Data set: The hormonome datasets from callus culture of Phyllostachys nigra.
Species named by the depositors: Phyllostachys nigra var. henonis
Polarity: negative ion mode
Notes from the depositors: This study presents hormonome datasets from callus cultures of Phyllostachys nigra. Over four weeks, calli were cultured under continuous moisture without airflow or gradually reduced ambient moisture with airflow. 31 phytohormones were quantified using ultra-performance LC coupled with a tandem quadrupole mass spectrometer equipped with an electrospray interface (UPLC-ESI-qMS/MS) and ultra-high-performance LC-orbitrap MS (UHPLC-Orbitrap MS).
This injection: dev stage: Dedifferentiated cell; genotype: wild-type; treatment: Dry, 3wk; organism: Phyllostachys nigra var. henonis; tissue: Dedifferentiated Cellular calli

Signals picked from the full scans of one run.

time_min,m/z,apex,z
15.23,208.985,2.0e3,-
15.26,209.021,8.9e2,-
15.30,209.102,1.5e3,-
15.34,214.072,1.5e3,-
15.38,214.003,1.9e3,-
15.38,214.081,1.4e3,-
15.40,208.985,1.7e3,-
15.40,209.021,9.7e2,-
15.41,214.091,2.6e3,-
15.49,209.155,1.6e3,-
15.54,214.080,1.1e3,-
15.56,214.072,1.3e3,-
15.57,209.101,1.0e3,-
15.61,209.058,1.4e3,-
15.62,209.013,1.4e3,-
15.63,214.063,1.6e3,-
15.64,209.058,1.0e3,-
15.68,214.072,1.1e3,-
15.69,214.003,1.9e3,-
15.72,209.056,1.0e3,-
15.77,209.021,9.7e2,-
15.79,209.014,1.1e3,-
15.80,209.056,1.6e3,-
15.80,214.080,1.1e3,-
15.83,214.072,1.2e3,-
15.83,214.036,8.8e2,-
15.84,209.155,1.2e3,-
15.86,214.063,1.6e3,-
15.87,208.985,1.8e3,-
15.87,214.036,8.9e2,-
15.91,209.101,1.1e5,-
15.94,209.021,9.6e2,-
15.95,214.063,1.4e3,-
15.97,209.119,2.2e4,-
15.98,214.154,1.2e3,-
15.99,214.036,7.9e2,-
16.05,209.013,1.6e3,-
16.08,214.051,9.8e2,-
16.10,214.154,1.4e3,-
16.11,209.082,5.6e5,-
16.12,209.101,2.6e5,-
16.18,209.014,1.0e3,-
16.21,214.154,1.7e3,-
16.21,214.072,1.0e3,-
16.25,209.021,8.4e2,-
16.29,214.063,1.3e3,-
16.29,208.985,2.0e3,-
16.31,214.150,1.1e3,-
16.32,214.003,1.3e3,-
16.32,209.014,1.1e3,-
16.36,209.009,3.6e3,-
16.36,214.150,1.0e3,-
16.38,214.153,1.7e3,-
16.39,214.063,1.4e3,-
16.41,214.072,1.4e3,-
16.46,214.145,9.8e4,-
16.48,209.155,1.3e3,-
16.49,209.021,1.0e3,-
16.52,214.081,9.5e2,-
16.61,209.014,8.9e2,-
16.63,209.021,1.0e3,-
16.67,214.153,2.3e3,-
16.68,208.935,9.0e2,-
16.69,214.063,1.1e3,-
16.71,209.046,7.3e3,-
16.71,214.072,1.2e3,-
16.73,214.063,1.5e3,-
16.73,214.080,1.2e3,-
16.75,209.021,1.3e3,-
16.78,214.003,1.7e3,-
16.78,213.952,9.7e2,-
16.78,209.014,1.1e3,-
16.80,214.063,1.4e3,-
16.82,208.985,2.1e3,-
16.83,209.155,2.4e3,-
16.87,208.940,3.2e3,-
16.88,214.072,1.1e3,-
16.95,214.063,1.3e3,-
16.95,209.057,1.8e3,-
17.03,333.219,2.1e3,-
17.05,331.205,2.5e3,-
17.05,333.229,2.8e3,-
17.09,333.147,3.3e3,-
17.13,333.208,2.0e3,-
17.15,333.050,9.7e2,-
17.17,330.984,2.1e3,-
17.18,331.131,3.5e3,-
17.20,331.205,1.4e3,-
17.21,333.099,1.9e3,-
17.25,331.119,2.2e4,-
17.25,333.050,1.4e3,-
17.26,333.111,1.7e3,-
17.27,331.249,5.1e4,-
17.29,333.219,1.8e3,-
17.30,330.984,1.9e3,-
17.31,333.147,3.6e3,-
17.31,333.229,3.1e3,-
17.31,333.111,1.8e3,-
17.37,333.219,1.5e3,-
17.38,331.105,5.0e3,-
